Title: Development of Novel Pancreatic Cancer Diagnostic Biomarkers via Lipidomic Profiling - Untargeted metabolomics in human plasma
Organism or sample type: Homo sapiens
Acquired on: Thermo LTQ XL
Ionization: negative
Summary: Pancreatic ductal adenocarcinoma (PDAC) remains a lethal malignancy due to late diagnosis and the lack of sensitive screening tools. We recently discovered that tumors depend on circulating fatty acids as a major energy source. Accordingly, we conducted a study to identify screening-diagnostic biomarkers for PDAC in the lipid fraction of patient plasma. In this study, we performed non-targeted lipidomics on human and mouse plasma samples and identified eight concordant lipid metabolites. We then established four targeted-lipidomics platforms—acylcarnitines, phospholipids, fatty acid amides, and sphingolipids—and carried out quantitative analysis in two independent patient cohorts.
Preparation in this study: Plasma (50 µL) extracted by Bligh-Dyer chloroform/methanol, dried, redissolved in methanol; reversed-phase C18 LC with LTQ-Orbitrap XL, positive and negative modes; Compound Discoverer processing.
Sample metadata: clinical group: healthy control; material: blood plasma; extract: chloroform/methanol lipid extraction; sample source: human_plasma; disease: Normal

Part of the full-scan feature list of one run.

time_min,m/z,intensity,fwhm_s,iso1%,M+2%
4.02,566.3,7.9e4,3,-,-
4.02,590.3,7.1e4,2,-,-
4.06,540.3,3.2e6,6,28,-
4.09,452.3,2.5e5,4,-,-
4.09,542.3,1.6e5,6,-,-
4.09,532.3,4.6e4,3,-,-
4.10,530.3,1.6e5,8,-,-
4.13,339.2,9.2e4,3,-,-
4.13,145.1,5.7e4,12,-,-
4.14,313.3,2.3e5,4,-,-
4.14,187.1,1.0e5,21,-,-
4.15,297.2,3.1e5,5,-,-
4.17,566.3,8.0e5,5,31,-
4.17,478.3,1.4e5,4,-,-
4.19,301.2,2.8e5,4,-,-
4.19,229.2,9.1e4,16,-,-
4.20,243.2,8.2e4,16,-,-
4.21,271.2,1.1e6,4,17,-
4.24,277.2,1.4e5,4,-,-
4.24,325.3,8.2e4,16,-,-
4.24,311.3,7.2e4,15,-,-
4.24,314.3,6.6e4,9,-,-
4.24,175.0,6.3e4,7,-,-
4.25,339.3,8.1e4,12,-,-
4.25,353.3,6.9e4,9,-,-
4.27,436.3,1.0e5,2,-,-
4.27,215.2,5.3e4,4,-,-
4.30,103.0,8.7e4,15,-,-
4.32,554.3,6.9e4,3,-,-
4.32,201.1,6.6e4,5,-,-
4.36,465.3,1.2e5,6,-,-
4.36,249.0,8.4e4,8,-,-
4.39,327.2,1.6e6,5,25,-
4.39,363.2,1.0e6,4,24,-
4.39,365.2,3.2e5,4,-,-
4.39,395.2,1.4e5,5,-,-
4.39,283.2,9.2e4,3,-,-
4.41,735.6,6.3e4,4,-,-
4.45,303.2,3.4e5,5,-,-
4.45,91.0,8.2e4,8,-,-
4.46,659.5,1.7e5,7,-,-
4.46,339.2,7.8e4,2,-,-
4.47,351.3,1.9e5,3,-,-
4.48,113.0,6.8e5,20,-,-
4.48,349.3,6.4e5,3,-,-
4.48,181.0,1.5e5,4,-,-
4.49,359.3,2.0e5,3,-,-
4.49,479.4,1.8e5,5,-,-
4.49,509.3,1.0e5,2,-,-
4.50,315.2,1.5e5,2,-,-
4.51,279.2,8.5e5,4,20,-
4.52,341.3,4.8e5,11,19,-
4.52,299.3,3.9e5,5,-,-
4.52,313.3,3.5e5,24,-,-
4.52,325.3,1.2e5,6,-,-
4.52,325.3,1.2e5,6,-,-
4.52,328.3,8.8e4,2,-,-
4.54,480.3,3.1e5,4,-,-
4.54,257.2,9.0e4,12,-,-
4.55,568.4,1.0e6,6,29,-
4.55,329.2,2.3e5,3,-,-
4.59,173.1,1.4e5,10,-,-
4.59,243.2,8.8e4,11,-,-
4.60,201.1,8.6e4,8,-,-
4.61,465.3,1.5e6,6,31,-
4.62,229.2,9.0e4,10,-,-
4.63,187.1,9.0e4,7,-,-
4.63,215.2,7.3e4,6,-,-
4.63,493.4,9.2e4,8,-,-
4.63,187.1,7.4e4,10,-,-
4.65,329.2,9.9e4,3,-,-
4.69,299.3,3.6e5,6,-,-
4.70,103.0,8.3e4,5,-,-
4.71,369.3,1.3e5,16,-,-
4.74,327.3,4.7e5,5,-,-
4.74,162.8,1.2e5,5,-,-
4.74,297.2,1.1e5,3,-,-
4.76,255.2,4.0e5,4,-,-
4.76,313.3,2.1e5,15,-,-
4.76,367.3,1.3e5,10,-,-
4.76,339.3,1.2e5,10,-,-
4.76,271.2,8.9e4,16,-,-
4.77,327.3,5.2e5,7,22,-
4.77,369.3,3.3e5,4,-,-
4.77,325.3,1.2e5,6,-,-
4.77,160.8,1.2e5,5,-,-
4.77,507.4,1.1e5,7,-,-
4.77,356.3,1.1e5,10,-,-
4.78,113.0,9.6e5,14,-,-
4.84,281.2,1.6e6,4,19,-
4.84,331.3,1.6e5,3,-,-
4.85,341.3,5.3e5,10,21,-
4.85,355.3,4.8e5,10,-,-
4.85,369.3,4.2e5,5,-,-
4.85,327.3,3.5e5,4,-,-
4.85,383.4,2.4e5,11,-,-
4.85,353.3,1.6e5,10,-,-
4.85,381.3,1.4e5,10,-,-
4.85,395.4,1.3e5,6,-,-
4.85,493.3,1.1e5,5,-,-
4.85,181.0,2.1e5,13,-,-
4.85,317.2,1.5e5,4,-,-
4.85,297.2,1.5e5,3,-,-
4.86,397.4,2.2e5,5,-,-
4.86,249.0,1.6e5,12,-,-
4.88,334.3,1.1e5,3,-,-
4.89,393.3,1.5e5,4,-,-
4.89,285.2,6.9e4,28,-,-
4.89,271.2,6.5e4,5,-,-
4.89,243.2,6.3e4,2,-,-
4.90,187.1,8.2e4,24,-,-
4.90,257.2,7.0e4,21,-,-
4.92,229.2,7.8e4,24,-,-
4.93,215.2,5.1e4,4,-,-
4.98,377.3,9.1e5,5,21,-
4.98,379.3,3.0e5,4,-,-
4.98,387.3,1.3e5,4,-,-
4.98,404.3,1.2e5,4,-,-
4.99,564.3,2.7e5,5,35,-
5.01,346.2,3.5e5,5,17,-
5.01,91.0,6.2e4,23,-,-
5.02,103.0,1.0e5,19,-,-
5.05,201.1,6.1e4,11,-,-
5.07,215.1,5.0e4,14,-,-
5.12,187.1,6.4e4,18,-,-
5.12,201.1,6.0e4,11,-,-
5.13,250.1,5.0e4,10,-,-
5.14,173.1,9.9e4,17,-,-
5.15,243.2,6.2e4,11,-,-
5.15,215.2,5.7e4,5,-,-
5.15,271.2,5.5e4,16,-,-
5.27,397.4,1.2e5,18,-,-
5.27,419.3,6.2e4,8,-,-
5.27,405.3,6.1e4,7,-,-
5.28,447.4,6.2e4,6,-,-
5.28,160.8,5.3e4,2,-,-
5.29,341.3,1.1e5,16,-,-
5.29,319.2,7.1e4,3,-,-
5.32,283.3,1.9e5,5,-,-
5.32,165.0,5.9e4,10,-,-
5.33,369.3,2.0e5,15,34,-
5.33,355.3,2.0e5,9,-,-
5.33,397.4,1.6e5,12,-,-
5.33,381.3,6.7e4,6,-,-
5.33,367.3,6.2e4,4,-,-
5.33,409.4,5.4e4,3,-,-
5.33,395.4,5.3e4,5,-,-
5.34,372.3,3.1e5,5,-,-
5.34,374.3,8.7e4,3,-,-
5.35,411.4,1.3e5,15,-,-
5.35,139.0,9.0e4,42,-,-
5.35,353.3,8.6e4,6,-,-
5.35,285.2,8.0e4,12,-,-
5.35,425.4,6.7e4,11,-,-
5.36,313.3,6.8e4,17,-,-
5.43,187.1,7.2e4,6,-,-
5.44,229.2,9.5e4,11,-,-
5.44,215.2,6.1e4,7,-,-
5.45,173.1,1.0e5,14,-,-
5.45,243.2,8.8e4,10,-,-
5.45,257.2,8.8e4,12,-,-
5.45,201.1,7.7e4,5,-,-
5.46,271.2,7.7e4,12,-,-
5.47,229.1,7.5e4,12,-,-
5.47,201.1,7.1e4,12,-,-
5.47,103.0,5.6e4,36,-,-
5.48,187.1,1.1e5,14,-,-
5.48,243.2,9.5e4,15,-,-
5.48,215.1,7.2e4,13,-,-
5.48,173.1,6.5e4,12,-,-
5.50,405.3,8.2e4,5,-,-
5.50,419.3,7.3e4,6,-,-
5.50,165.0,6.5e4,28,-,-
5.50,433.3,6.3e4,9,-,-
5.50,447.4,6.0e4,19,-,-
5.53,201.1,4.4e4,43,-,-
5.59,885.5,1.6e5,11,51,-
5.60,327.3,2.9e4,4,-,-
5.63,169.0,3.5e4,9,-,-
5.64,191.0,4.0e4,14,-,-
5.67,861.5,5.5e4,10,-,-
5.70,229.2,5.6e4,52,-,-
5.70,187.1,4.7e4,57,-,-
5.78,169.0,3.0e4,75,-,-
5.81,381.3,5.9e4,5,-,-
5.81,91.0,3.8e4,11,-,-
5.81,117.0,3.5e4,11,-,-
5.87,341.3,2.7e4,5,-,-
5.87,327.3,2.7e4,16,-,-
5.90,215.1,5.0e4,31,-,-
6.05,719.5,1.4e5,7,43,-
6.07,643.6,3.6e4,4,-,-
6.08,369.3,2.5e4,5,-,-
6.14,745.5,1.4e5,8,41,-
6.21,145.1,2.7e4,39,-,-
6.21,138.0,2.1e4,31,-,-
6.21,131.1,1.7e4,26,-,-
6.23,91.0,4.4e4,59,-,-
6.23,327.3,2.0e4,17,-,-
6.25,243.2,3.4e4,7,-,-
